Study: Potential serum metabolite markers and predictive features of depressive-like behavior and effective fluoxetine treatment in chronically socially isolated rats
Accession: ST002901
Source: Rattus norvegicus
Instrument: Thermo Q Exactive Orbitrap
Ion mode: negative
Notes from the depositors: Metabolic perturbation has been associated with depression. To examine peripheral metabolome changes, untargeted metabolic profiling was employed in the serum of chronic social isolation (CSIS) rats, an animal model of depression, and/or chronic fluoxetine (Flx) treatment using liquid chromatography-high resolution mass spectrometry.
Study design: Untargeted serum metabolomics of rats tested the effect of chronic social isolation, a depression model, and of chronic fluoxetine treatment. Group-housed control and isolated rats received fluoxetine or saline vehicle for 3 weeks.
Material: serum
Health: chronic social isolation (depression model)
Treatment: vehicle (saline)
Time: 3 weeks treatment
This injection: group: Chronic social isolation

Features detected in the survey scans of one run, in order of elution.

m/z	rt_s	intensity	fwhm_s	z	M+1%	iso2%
79.955	215	6.5e4	16	-	-	-
155.875	215	5.5e4	59	-	-	-
144.046	215	5.3e4	23	-	-	-
183.005	215	4.3e4	55	-	-	-
135.896	215	3.8e4	26	-	-	-
257.041	219	2.7e5	10	-	-	-
134.896	219	2.4e5	26	-	-	-
218.997	219	1.4e5	16	-	-	-
232.020	219	1.2e5	19	-	-	-
120.903	219	1.2e5	26	-	-	-
692.242	222	2.6e5	10	-	-	-
287.058	222	2.5e5	13	-	-	-
317.068	222	5.0e4	10	-	-	-
252.036	222	3.2e4	20	-	-	-
185.023	225	3.9e5	16	-	-	-
132.869	225	1.7e5	26	-	-	-
187.020	225	1.2e5	16	-	-	-
308.117	225	2.5e4	16	-	-	-
157.013	225	2.3e4	13	-	-	-
149.047	228	1.8e5	16	-	-	-
537.248	228	1.6e5	13	-	-	-
239.078	228	1.6e5	13	-	-	-
116.037	228	1.6e5	13	-	-	-
230.013	228	1.1e5	29	1	10	-
181.018	228	1.0e5	20	-	-	-
301.959	228	9.1e4	13	-	-	-
197.809	228	8.6e4	20	-	-	-
357.234	228	8.3e4	10	-	-	-
74.025	228	7.6e4	16	-	-	-
195.812	228	6.8e4	20	-	-	-
289.002	228	6.2e4	16	-	-	-
144.068	228	6.1e4	42	-	-	-
231.024	228	5.4e4	10	-	-	-
182.032	228	5.4e4	23	-	-	-
410.287	228	4.2e4	13	-	-	-
98.026	228	4.2e4	10	-	-	-
199.806	228	3.7e4	20	-	-	-
297.119	228	3.3e4	13	-	-	-
190.019	228	2.9e4	13	-	-	-
307.140	228	2.3e4	16	-	-	-
326.990	228	2.2e4	13	-	-	-
251.052	228	2.0e4	10	-	-	-
275.057	228	1.6e4	33	-	-	-
163.008	228	1.6e4	13	-	-	-
191.011	228	8.8e3	56	-	-	-
346.159	228	7.5e3	49	-	-	-
209.042	232	2.6e5	16	1	7	-
203.998	232	2.4e5	26	1	6	7
212.042	232	1.5e5	20	-	-	-
244.063	232	1.1e5	13	1	9	-
257.078	232	6.5e4	13	-	-	-
307.084	232	5.2e4	23	-	-	-
302.074	232	4.0e4	13	-	-	-
196.046	232	3.1e4	29	-	-	-
62.985	232	2.8e4	13	-	-	-
357.083	232	2.5e4	13	-	-	-
274.074	232	2.4e4	16	-	-	-
187.862	232	2.4e4	13	-	-	-
243.067	232	2.2e4	13	-	-	-
420.079	232	1.0e4	16	-	-	-
186.046	235	2.7e5	23	1	7	25
88.041	235	2.0e5	10	-	-	-
509.217	235	2.9e4	10	-	-	-
159.888	235	2.7e4	19	-	-	-
330.077	235	2.5e4	20	-	-	-
320.073	235	2.3e4	20	-	-	-
281.088	235	1.7e4	20	-	-	-
197.046	235	1.7e4	16	-	-	-
306.088	235	1.5e4	23	-	-	-
165.907	235	1.3e4	36	-	-	-
218.067	235	9.4e3	13	-	-	-
265.068	238	3.7e5	13	1	11	-
131.047	238	3.5e5	13	-	-	-
89.022	238	2.2e5	59	-	-	-
277.073	238	1.0e5	36	1	12	-
71.014	238	6.7e4	39	-	-	-
202.073	238	6.6e4	16	-	-	-
372.177	238	5.9e4	23	-	-	-
248.077	238	5.6e4	13	-	-	-
284.089	238	4.0e4	13	-	-	-
204.088	238	3.9e4	16	-	-	-
85.030	238	2.6e4	20	-	-	-
439.225	238	2.2e4	20	-	-	-
261.078	238	1.5e4	83	-	-	-
119.026	238	1.1e4	59	-	-	-
297.061	238	1.1e4	36	-	-	-
158.047	238	1.1e4	26	-	-	-
129.977	238	1.1e4	36	-	-	-
360.057	238	1.0e4	23	-	-	-
107.051	238	8.7e3	20	-	-	-
194.043	241	3.8e5	13	-	-	-
246.067	241	1.3e5	33	1	7	40
216.056	241	1.1e5	43	-	-	-
233.084	241	1.0e5	13	-	-	-
347.084	241	9.0e4	13	-	-	-
137.037	241	5.9e4	13	-	-	-
233.013	241	4.4e4	26	-	-	-
295.082	241	4.2e4	16	-	-	-
279.027	241	3.8e4	23	-	-	-
245.048	241	3.5e4	33	-	-	-
